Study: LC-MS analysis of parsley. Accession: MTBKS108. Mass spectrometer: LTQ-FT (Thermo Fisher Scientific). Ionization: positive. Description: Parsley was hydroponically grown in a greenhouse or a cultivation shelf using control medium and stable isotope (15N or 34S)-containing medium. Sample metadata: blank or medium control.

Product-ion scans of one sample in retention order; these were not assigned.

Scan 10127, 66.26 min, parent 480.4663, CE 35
    163.0066 : 8
    195.1465 : 36
    215.0147 : 12
    223.0428 : 11
    252.9901 : 13
    278.8420 : 15
    282.8565 : 20
    294.0849 : 9
    344.8917 : 13
    352.3112 : 12
    380.9327 : 20
    403.4246 : 8
    421.5085 : 13
    422.3717 : 34
    434.3009 : 21
    436.1680 : 11
    444.7674 : 15
    448.3618 : 9
    449.9461 : 25
    461.2166 : 10
    462.3216 : 100
    463.0546 : 34

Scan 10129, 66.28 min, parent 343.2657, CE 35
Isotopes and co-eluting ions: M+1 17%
    325.2917 : 100

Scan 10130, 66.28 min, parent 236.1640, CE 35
    151.0233 : 10
    166.0019 : 100

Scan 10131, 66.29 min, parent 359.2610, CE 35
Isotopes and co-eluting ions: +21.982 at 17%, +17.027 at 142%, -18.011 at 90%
    251.2585 : 10
    271.1320 : 10
    300.0125 : 4
    313.3255 : 12
    323.2884 : 18
    339.3137 : 4
    341.1491 : 100
    350.2624 : 6

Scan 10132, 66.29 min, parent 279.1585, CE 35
    147.0580 : 5
    148.9983 : 36
    155.0265 : 6
    166.9151 : 10
    191.1571 : 12
    192.9839 : 30
    194.9631 : 4
    201.1878 : 8
    203.1218 : 11
    204.8084 : 100
    209.0399 : 6
    217.1909 : 10
    221.1451 : 36
    225.0976 : 4
    234.9190 : 34
    237.3005 : 14
    238.0706 : 8
    243.1412 : 11
    253.0656 : 12
    261.2545 : 37
    263.0267 : 18

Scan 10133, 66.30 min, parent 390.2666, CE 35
    121.0732 : 5
    136.8706 : 5
    178.8345 : 6
    186.1362 : 9
    215.1193 : 4
    255.9707 : 5
    290.3477 : 5
    309.3243 : 5
    313.1018 : 11
    316.2449 : 6
    318.8761 : 7
    321.3592 : 6
    327.3691 : 7
    339.2720 : 8
    341.2868 : 100
    349.2216 : 7
    354.9899 : 27
    367.0410 : 10
    371.9521 : 81
    373.1224 : 15
    381.1815 : 20

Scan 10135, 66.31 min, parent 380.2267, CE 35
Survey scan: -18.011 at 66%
    266.1692 : 8
    282.2712 : 11
    314.7432 : 13
    322.3429 : 9
    328.9178 : 6
    334.3078 : 10
    344.9640 : 13
    350.2813 : 5
    362.2617 : 100
    363.1514 : 31

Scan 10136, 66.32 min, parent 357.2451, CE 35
    155.1990 : 4
    185.9048 : 5
    271.0165 : 9
    318.2746 : 8
    323.1788 : 27
    331.2433 : 5
    341.0539 : 100

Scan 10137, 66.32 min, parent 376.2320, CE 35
    111.0793 : 17
    127.0393 : 4
    135.0546 : 5
    252.9609 : 5
    264.3291 : 7
    269.2462 : 5
    283.2866 : 4
    285.3476 : 15
    291.3433 : 7
    294.9727 : 5
    296.0060 : 11
    304.1245 : 4
    309.2234 : 6
    324.8537 : 7
    326.7758 : 19
    327.3981 : 5
    332.2772 : 5
    341.0244 : 27
    346.4193 : 8
    356.8807 : 6
    358.4102 : 100
    359.2588 : 28

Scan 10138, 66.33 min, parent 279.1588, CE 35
    99.0144 : 6
    108.9732 : 6
    133.0103 : 9
    148.9023 : 31
    167.1439 : 10
    177.0726 : 10
    187.1453 : 6
    191.2171 : 7
    192.8795 : 24
    197.1102 : 6
    204.7956 : 100
    207.0678 : 5
    209.0730 : 9
    216.8010 : 7
    221.1370 : 20
    223.2455 : 5
    235.0602 : 27
    237.2698 : 12
    243.1162 : 9
    253.1225 : 5
    261.1724 : 48
    263.1700 : 13

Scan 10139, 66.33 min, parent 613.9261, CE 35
    253.0950 : 18
    305.8474 : 22
    307.3687 : 18
    310.9047 : 22
    318.8914 : 24
    358.1874 : 20
    359.1735 : 28
    381.0952 : 20
    388.1477 : 30
    391.4634 : 35
    397.1225 : 18
    410.3632 : 41
    411.3659 : 19
    441.2862 : 19
    481.3549 : 24
    525.5577 : 39
    539.2497 : 41
    546.6679 : 19
    550.2174 : 25
    553.3757 : 86
    595.2116 : 100
    596.1815 : 31

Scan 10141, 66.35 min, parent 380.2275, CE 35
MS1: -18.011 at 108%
    130.9732 : 7
    163.1888 : 5
    179.9018 : 5
    204.1688 : 6
    206.0540 : 8
    228.0800 : 5
    235.2361 : 8
    290.8467 : 4
    294.8354 : 5
    300.9990 : 6
    307.0565 : 6
    318.2790 : 9
    322.1047 : 10
    338.9589 : 10
    343.0583 : 4
    345.3034 : 9
    350.3697 : 5
    352.4086 : 7
    362.2216 : 100
    363.1573 : 31

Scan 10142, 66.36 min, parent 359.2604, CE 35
    271.2757 : 5
    291.2244 : 5
    313.1717 : 10
    323.2657 : 22
    341.1648 : 100
    342.0375 : 5
    343.1100 : 5

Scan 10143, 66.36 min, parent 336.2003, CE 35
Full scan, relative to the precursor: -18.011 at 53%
    96.9146 : 5
    112.9804 : 6
    114.8388 : 9
    123.0928 : 25
    131.0113 : 9
    137.1682 : 4
    146.9777 : 6
    157.0808 : 5
    168.9871 : 18
    173.2203 : 6
    179.1835 : 5
    195.0096 : 6
    201.2290 : 8
    244.1262 : 8
    251.1809 : 22
    280.3227 : 6
    292.2203 : 12
    300.7201 : 15
    308.2036 : 9
    318.3329 : 100
    319.1526 : 36

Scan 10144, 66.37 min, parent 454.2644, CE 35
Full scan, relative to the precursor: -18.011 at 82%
    159.0663 : 41
    161.9792 : 27
    167.9184 : 42
    186.9367 : 34
    217.0727 : 29
    222.2290 : 47
    235.1660 : 30
    253.2287 : 33
    280.0258 : 39
    310.3188 : 56
    364.2416 : 42
    385.1687 : 40
    394.1708 : 35
    395.2080 : 26
    401.0479 : 25
    408.1615 : 81
    419.0348 : 37
    426.3379 : 66
    435.8759 : 85
    437.5070 : 100
    439.7867 : 35
    446.0577 : 35

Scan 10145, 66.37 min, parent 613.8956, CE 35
    235.1307 : 28
    239.0257 : 49
    265.2412 : 29
    297.2416 : 71
    301.2491 : 28
    309.6625 : 32
    353.0008 : 36
    407.1915 : 29
    447.2841 : 27
    463.1636 : 33
    469.4714 : 41
    483.1909 : 32
    522.4797 : 39
    529.4129 : 29
    539.0087 : 25
    540.2529 : 35
    553.4924 : 39
    555.6591 : 25
    567.6713 : 29
    578.1169 : 30
    583.2095 : 73
    595.3511 : 100

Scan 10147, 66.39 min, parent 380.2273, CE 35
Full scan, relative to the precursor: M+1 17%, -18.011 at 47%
    141.0784 : 6
    155.1414 : 7
    185.1875 : 7
    224.2308 : 10
    230.1062 : 5
    231.8007 : 5
    239.1177 : 6
    261.3044 : 6
    262.1148 : 6
    263.2771 : 8
    265.9384 : 16
    289.8080 : 12
    303.2513 : 10
    314.2860 : 8
    319.3390 : 11
    322.2952 : 6
    324.1422 : 7
    339.0820 : 37
    345.0031 : 25
    362.4206 : 100
    363.0933 : 35
    370.9491 : 30

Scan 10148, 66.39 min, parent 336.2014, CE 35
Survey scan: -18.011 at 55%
    112.8930 : 6
    114.9996 : 10
    122.9872 : 13
    126.8904 : 6
    165.0339 : 6
    168.9207 : 8
    170.9002 : 8
    176.9709 : 5
    200.9447 : 7
    239.2561 : 8
    242.9059 : 6
    251.1537 : 13
    261.2081 : 14
    262.2721 : 8
    269.1653 : 9
    273.2529 : 9
    290.2787 : 17
    300.2494 : 19
    301.0366 : 20
    317.1135 : 9
    318.3435 : 100
    319.0678 : 51

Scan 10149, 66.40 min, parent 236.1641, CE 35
    151.0946 : 8
    166.0524 : 100

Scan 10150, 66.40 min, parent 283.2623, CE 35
    95.0834 : 16
    96.9847 : 8
    109.0572 : 17
    121.0424 : 11
    123.0512 : 11
    134.9941 : 30
    149.1400 : 24
    151.1852 : 12
    152.8933 : 5
    154.9192 : 9
    183.0813 : 6
    184.9503 : 7
    223.0851 : 11
    225.0388 : 6
    236.8606 : 6
    241.1229 : 10
    247.2993 : 36
    251.1918 : 7
    263.3096 : 5
    265.2083 : 100
    267.1813 : 12
    267.9809 : 6

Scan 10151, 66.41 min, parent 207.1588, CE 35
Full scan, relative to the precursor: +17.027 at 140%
    88.9213 : 23
    133.0506 : 54
    145.0879 : 34
    151.0901 : 100
    189.0621 : 13

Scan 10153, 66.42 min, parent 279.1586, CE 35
    95.0060 : 14
    99.0306 : 7
    122.9840 : 8
    135.1681 : 8
    149.0033 : 45
    162.9995 : 12
    167.0318 : 8
    172.9797 : 7
    192.9731 : 45
    200.9409 : 9
    205.0044 : 90
    207.0419 : 14
    211.0635 : 22
    221.1282 : 65
    222.8215 : 14
    233.0238 : 8
    235.0946 : 100
    237.1572 : 20
    251.2661 : 9
    253.0130 : 19
    261.2358 : 98
    263.0057 : 25

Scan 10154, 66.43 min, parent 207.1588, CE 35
    88.9007 : 21
    133.0343 : 58
    145.0998 : 32
    150.9727 : 100
    165.0690 : 5
    189.0661 : 10

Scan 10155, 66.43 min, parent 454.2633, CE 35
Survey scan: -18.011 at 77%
    164.8398 : 22
    191.0381 : 22
    207.0674 : 18
    210.2517 : 30
    231.0908 : 21
    252.9829 : 27
    281.3385 : 18
    283.7639 : 30
    308.1906 : 23
    310.2473 : 43
    347.1178 : 27
    354.4333 : 24
    383.4220 : 45
    385.0547 : 23
    395.1657 : 38
    396.3958 : 28
    402.8180 : 23
    408.3007 : 75
    423.1313 : 26
    430.6782 : 34
    436.4962 : 100
    437.3258 : 53

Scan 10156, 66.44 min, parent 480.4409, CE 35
    169.9742 : 11
    193.1315 : 12
    290.0829 : 12
    301.8785 : 14
    347.9880 : 9
    352.1039 : 9
    353.1848 : 9
    393.3926 : 12
    403.6694 : 12
    407.3899 : 11
    409.3314 : 47
    420.1153 : 13
    421.2168 : 18
    422.9993 : 31
    424.3727 : 26
    431.1506 : 15
    434.0636 : 39
    436.1515 : 16
    443.9120 : 19
    445.0847 : 42
    462.5090 : 100
    463.4565 : 58

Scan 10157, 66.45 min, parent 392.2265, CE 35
    148.9875 : 100
    150.0335 : 34
    167.0464 : 20
    168.0845 : 7
    279.0908 : 11
    280.0642 : 26
    341.3335 : 10
    343.1603 : 5
    356.9773 : 15
    361.4139 : 5
    374.2750 : 31
    375.1136 : 17

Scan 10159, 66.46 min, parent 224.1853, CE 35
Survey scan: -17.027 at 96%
    178.1698 : 6
    182.9311 : 100
    206.0857 : 4
    207.0487 : 85
    208.0303 : 17

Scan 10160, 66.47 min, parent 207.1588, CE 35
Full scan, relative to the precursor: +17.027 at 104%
    88.9710 : 23
    133.0148 : 47
    144.9779 : 33
    151.0836 : 100
    189.1314 : 11

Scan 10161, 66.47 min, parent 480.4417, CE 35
    155.0377 : 19
    159.9105 : 11
    208.9164 : 14
    221.2787 : 16
    248.1395 : 12
    294.3601 : 9
    295.0078 : 9
    316.2155 : 10
    321.0255 : 14
    367.2022 : 11
    379.2695 : 18
    392.1407 : 19
    416.7968 : 15
    419.2670 : 24
    420.4550 : 14
    421.4962 : 12
    422.4203 : 19
    423.4834 : 23
    429.3555 : 9
    462.1360 : 100
    463.1594 : 74
    470.9448 : 21

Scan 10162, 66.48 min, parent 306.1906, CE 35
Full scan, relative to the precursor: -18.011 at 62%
    131.0713 : 7
    171.0173 : 5
    183.9844 : 4
    192.0690 : 6
    193.0826 : 5
    200.9007 : 5
    211.2315 : 4
    218.1329 : 6
    218.9430 : 8
    221.2084 : 6
    248.2834 : 9
    253.1569 : 11
    260.1409 : 8
    262.1585 : 5
    264.9362 : 18
    270.2335 : 14
    271.0381 : 18
    278.1761 : 7
    282.7410 : 6
    288.3242 : 100
    289.0731 : 55

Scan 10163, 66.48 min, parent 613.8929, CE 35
    234.9925 : 35
    253.1762 : 61
    349.1977 : 91
    350.3476 : 70
    365.0267 : 61
    367.1622 : 37
    369.3724 : 62
    380.1921 : 35
    407.7134 : 50
    409.4813 : 49
    432.8293 : 67
    467.4243 : 97
    481.4298 : 95
    500.2332 : 62
    510.1407 : 59
    522.0488 : 37
    536.4200 : 76
    550.4975 : 58
    555.3611 : 87
    577.5942 : 100
    595.4007 : 82
    596.2890 : 56

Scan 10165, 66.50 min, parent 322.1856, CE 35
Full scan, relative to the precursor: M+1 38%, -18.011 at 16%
    99.0428 : 5
    110.9312 : 24
    112.9223 : 7
    115.0108 : 5
    168.0832 : 4
    263.2625 : 5
    272.9875 : 4
    286.1368 : 9
    286.8225 : 5
    303.9222 : 100
    305.0533 : 19
    306.0495 : 5

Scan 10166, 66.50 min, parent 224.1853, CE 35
    182.9641 : 100
    200.8771 : 5
    207.0158 : 89
    208.0890 : 25

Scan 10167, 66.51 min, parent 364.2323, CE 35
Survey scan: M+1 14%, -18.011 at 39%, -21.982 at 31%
    110.8679 : 5
    112.9366 : 11
    141.0898 : 7
    156.9635 : 7
    177.2034 : 5
    183.0843 : 7
    197.1790 : 8
    199.2132 : 8
    213.1422 : 8
    218.1711 : 8
    222.0270 : 5
    243.0758 : 12
    304.1521 : 38
    306.0867 : 7
    307.1509 : 6
    319.8980 : 11
    328.2966 : 39
    329.0099 : 16
    333.1297 : 32
    336.3530 : 16
    346.1262 : 100
    347.1009 : 14

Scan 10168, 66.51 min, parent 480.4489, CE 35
    149.1708 : 27
    157.0750 : 50
    208.8849 : 24
    232.9536 : 36
    240.2182 : 25
    271.1900 : 45
    295.3241 : 26
    322.2934 : 42
    377.0442 : 27
    400.1806 : 23
    420.2978 : 35
    421.3807 : 76
    423.3068 : 84
    427.0824 : 45
    428.7338 : 28
    434.2934 : 52
    435.0939 : 26
    444.4205 : 93
    452.7845 : 40
    462.1920 : 100
    463.1936 : 32
    470.7241 : 59

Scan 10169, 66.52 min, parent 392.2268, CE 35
    148.9945 : 100
    150.0389 : 60
    166.8506 : 24
    167.9799 : 7
    212.9589 : 5
    261.1490 : 9
    261.7631 : 8
    278.9629 : 20
    279.9791 : 28
    341.2057 : 6
    364.9536 : 6
    374.1995 : 34
    375.0703 : 34

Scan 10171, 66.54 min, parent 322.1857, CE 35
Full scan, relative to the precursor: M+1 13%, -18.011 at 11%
    98.9320 : 5
    110.9268 : 25
    113.0233 : 6
    123.0704 : 5
    263.1008 : 7
    276.1142 : 5
    280.0349 : 5
    281.1931 : 10
    303.9221 : 100
    304.9695 : 11

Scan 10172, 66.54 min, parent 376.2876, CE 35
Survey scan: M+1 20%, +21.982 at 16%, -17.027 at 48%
    133.1325 : 10
    153.1265 : 19
    157.0476 : 9
    163.2126 : 13
    163.9877 : 9
    165.0638 : 9
    210.9069 : 12
    229.7370 : 11
    241.1852 : 14
    251.2090 : 16
    287.1896 : 8
    296.2259 : 10
    316.1940 : 13
    323.0330 : 8
    327.1649 : 20
    334.8695 : 14
    340.4112 : 36
    341.2666 : 57
    347.2385 : 10
    356.4344 : 14
    358.2650 : 100
    359.1346 : 81

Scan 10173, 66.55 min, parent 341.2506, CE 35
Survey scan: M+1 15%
    121.0365 : 4
    323.1878 : 100

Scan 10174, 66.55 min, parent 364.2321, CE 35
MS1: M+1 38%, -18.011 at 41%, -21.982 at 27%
    155.0307 : 7
    156.9936 : 6
    165.2108 : 5
    171.1946 : 8
    207.0992 : 10
    218.0361 : 5
    238.1883 : 10
    248.1981 : 11
    254.7479 : 15
    270.0170 : 9
    300.8460 : 22
    304.3207 : 8
    306.2702 : 6
    309.8232 : 7
    323.1090 : 12
    328.3733 : 25
    329.1775 : 6
    333.2312 : 5
    346.1983 : 100
    347.0579 : 24
    348.9012 : 5
    355.3947 : 16

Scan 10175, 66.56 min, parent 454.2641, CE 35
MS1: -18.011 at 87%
    136.9601 : 10
    160.8920 : 7
    193.0502 : 30
    236.1063 : 7
    265.9731 : 9
    288.9698 : 12
    341.2821 : 5
    342.1225 : 23
    352.1717 : 20
    382.3492 : 15
    396.2967 : 16
    401.1502 : 11
    403.2885 : 18
    407.6785 : 25
    413.2039 : 32
    415.3943 : 6
    418.3269 : 8
    419.2614 : 29
    422.4856 : 9
    436.3844 : 100
    437.4113 : 32
    438.3600 : 6

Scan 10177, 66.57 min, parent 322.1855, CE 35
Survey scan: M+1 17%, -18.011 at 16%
    98.8809 : 6
    110.9849 : 29
    113.0100 : 10
    249.2132 : 6
    262.0163 : 5
    266.1458 : 11
    272.0711 : 5
    276.0051 : 7
    277.0104 : 5
    278.1049 : 7
    281.2638 : 6
    285.9877 : 16
    286.9402 : 5
    304.2415 : 100
    305.3213 : 5

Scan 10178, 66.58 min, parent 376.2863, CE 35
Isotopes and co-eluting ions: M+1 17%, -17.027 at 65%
    106.9172 : 6
    111.0376 : 5
    148.8598 : 6
    157.1569 : 20
    181.0975 : 12
    183.1031 : 5
    225.2068 : 7
    266.9713 : 6
    279.9037 : 10
    281.1683 : 5
    284.9162 : 5
    294.9089 : 5
    309.1437 : 13
    318.3510 : 6
    327.1687 : 25
    330.0449 : 15
    332.2248 : 12
    333.3868 : 11
    340.9189 : 42
    347.8936 : 13
    352.4071 : 6
    358.6980 : 100

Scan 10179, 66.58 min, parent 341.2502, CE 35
    135.0701 : 4
    323.2311 : 100

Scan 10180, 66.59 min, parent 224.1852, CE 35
    182.8508 : 100
    206.9729 : 85
    208.0783 : 25

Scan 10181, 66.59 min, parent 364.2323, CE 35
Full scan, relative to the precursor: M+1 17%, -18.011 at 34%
    124.9070 : 6
    165.1489 : 13
    177.9493 : 7
    184.9213 : 5
    223.1845 : 8
    234.0941 : 5
    258.1670 : 4
    282.2266 : 4
    315.1962 : 10
    319.2286 : 7
    328.2308 : 7
    336.4185 : 5
    346.1261 : 100
    347.0966 : 14
    348.0561 : 4

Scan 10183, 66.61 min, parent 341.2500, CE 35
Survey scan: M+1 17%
    305.2376 : 4
    323.2186 : 100

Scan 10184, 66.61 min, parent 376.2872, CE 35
    113.0326 : 11
    127.0103 : 13
    153.1950 : 10
    285.2439 : 6
    292.0377 : 8
    293.1122 : 6
    299.0643 : 9
    301.2541 : 6
    312.3712 : 9
    313.2970 : 7
    324.9790 : 8
    327.2546 : 6
    330.2988 : 7
    333.4009 : 11
    334.0174 : 6
    334.8842 : 23
    340.4020 : 31
    341.0565 : 35
    344.9244 : 6
    352.8620 : 13
    358.3058 : 100
    359.1070 : 55

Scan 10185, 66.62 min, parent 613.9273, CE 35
    234.1144 : 23
    250.9951 : 19
    269.1284 : 34
    309.2465 : 96
    323.3433 : 18
    344.9664 : 19
    357.3740 : 30
    365.2715 : 44
    367.3542 : 24
    368.7544 : 20
    407.4841 : 36
    455.5566 : 29
    458.7943 : 35
    481.3353 : 23
    482.3168 : 22
    513.2310 : 18
    523.1844 : 81
    553.4331 : 30
    567.8707 : 22
    595.4042 : 61
    596.1914 : 100
    596.9040 : 42

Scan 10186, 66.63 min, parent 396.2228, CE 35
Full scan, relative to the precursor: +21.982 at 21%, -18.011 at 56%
    190.9302 : 12
    237.2505 : 7
    257.1050 : 5
    278.3141 : 9
    295.0740 : 7
    319.1441 : 5
    321.8215 : 9
    355.2221 : 5
    360.9921 : 5
    377.1734 : 25
    378.2774 : 100
    379.2685 : 26
    381.1408 : 7

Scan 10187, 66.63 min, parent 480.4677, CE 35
    237.2448 : 14
    262.0730 : 18
    305.3494 : 12
    308.3052 : 11
    349.7855 : 10
    381.2766 : 15
    383.3593 : 8
    392.1743 : 15
    400.2146 : 9
    412.0585 : 15
    417.2562 : 19
    421.2293 : 28
    422.2630 : 17
    425.7719 : 9
    428.8329 : 12
    434.2248 : 13
    434.9004 : 10
    437.3772 : 49
    441.7877 : 19
    445.2992 : 30
    462.0814 : 74
    463.2972 : 100

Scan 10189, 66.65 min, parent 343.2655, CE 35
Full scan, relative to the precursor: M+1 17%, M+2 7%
    325.2055 : 100

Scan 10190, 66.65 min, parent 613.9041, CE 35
    181.1005 : 32
    190.9351 : 21
    209.0403 : 14
    219.8371 : 15
    329.0274 : 19
    368.7405 : 22
    381.2560 : 12
    385.4645 : 23
    425.4582 : 15
    467.1422 : 12
    481.1390 : 14
    494.8904 : 35
    503.1974 : 30
    521.1590 : 15
    525.3898 : 20
    537.2905 : 19
    555.4439 : 24
    567.6653 : 14
    568.3394 : 19
    578.3464 : 52
    595.4771 : 100
    596.1426 : 25

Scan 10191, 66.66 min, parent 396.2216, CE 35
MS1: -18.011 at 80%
    208.1895 : 4
    360.3244 : 5
    377.2614 : 22
    378.3115 : 100
    379.3085 : 50

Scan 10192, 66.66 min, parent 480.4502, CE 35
    195.1651 : 16
    206.8976 : 17
    217.2456 : 25
    301.0111 : 25
    309.2631 : 15
    336.0895 : 21
    361.1334 : 16
    392.3883 : 36
    394.3694 : 29
    398.2036 : 17
    403.0081 : 15
    407.4160 : 20
    423.3198 : 35
    424.2369 : 20
    426.9701 : 14
    437.2463 : 13
    439.1035 : 19
    444.3697 : 19
    445.3781 : 32
    446.9734 : 19
    462.3004 : 100
    463.2762 : 86

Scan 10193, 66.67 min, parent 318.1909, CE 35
    95.0077 : 6
    122.9403 : 7
    155.0903 : 9
    156.9059 : 9
    169.0435 : 12
    241.0438 : 6
    262.1016 : 9
    265.2484 : 7
    267.1480 : 4
    269.2952 : 7
    272.1263 : 5
    272.8778 : 5
    276.7534 : 5
    283.1496 : 26
    300.1732 : 33
    300.9601 : 100

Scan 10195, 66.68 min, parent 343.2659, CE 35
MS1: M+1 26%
    307.2225 : 4
    325.2096 : 100

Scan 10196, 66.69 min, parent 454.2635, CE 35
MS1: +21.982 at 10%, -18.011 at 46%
    148.9355 : 11
    165.9141 : 10
    168.8367 : 30
    195.0918 : 12
    241.2171 : 11
    284.3045 : 15
    293.9815 : 41
    329.8520 : 29
    338.2051 : 21
    345.0991 : 12
    352.0881 : 16
    384.9795 : 12
    386.2142 : 44
    394.2354 : 24
    395.3927 : 21
    402.8365 : 26
    407.9815 : 75
    419.0849 : 21
    424.2255 : 16
    435.4777 : 19
    436.3737 : 100
    437.2152 : 40

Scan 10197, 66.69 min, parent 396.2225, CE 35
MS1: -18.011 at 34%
    280.2687 : 4
    308.1133 : 6
    350.1163 : 9
    355.2451 : 4
    360.7570 : 14
    377.4032 : 36
    378.3022 : 100
    379.2870 : 17

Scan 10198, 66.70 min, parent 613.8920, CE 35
    223.0708 : 42
    251.0561 : 63
    309.1781 : 57
    313.1436 : 44
    341.0656 : 52
    353.2107 : 56
    366.8318 : 65
    407.0339 : 50
    411.2758 : 42
    425.2631 : 99
    442.7297 : 79
    455.1981 : 85
    469.2056 : 52
    524.7323 : 58
    549.2028 : 83
    553.3898 : 100
    570.2079 : 46
    573.2752 : 81
    579.2720 : 44
    595.4659 : 72
    596.2999 : 52
    603.5033 : 86
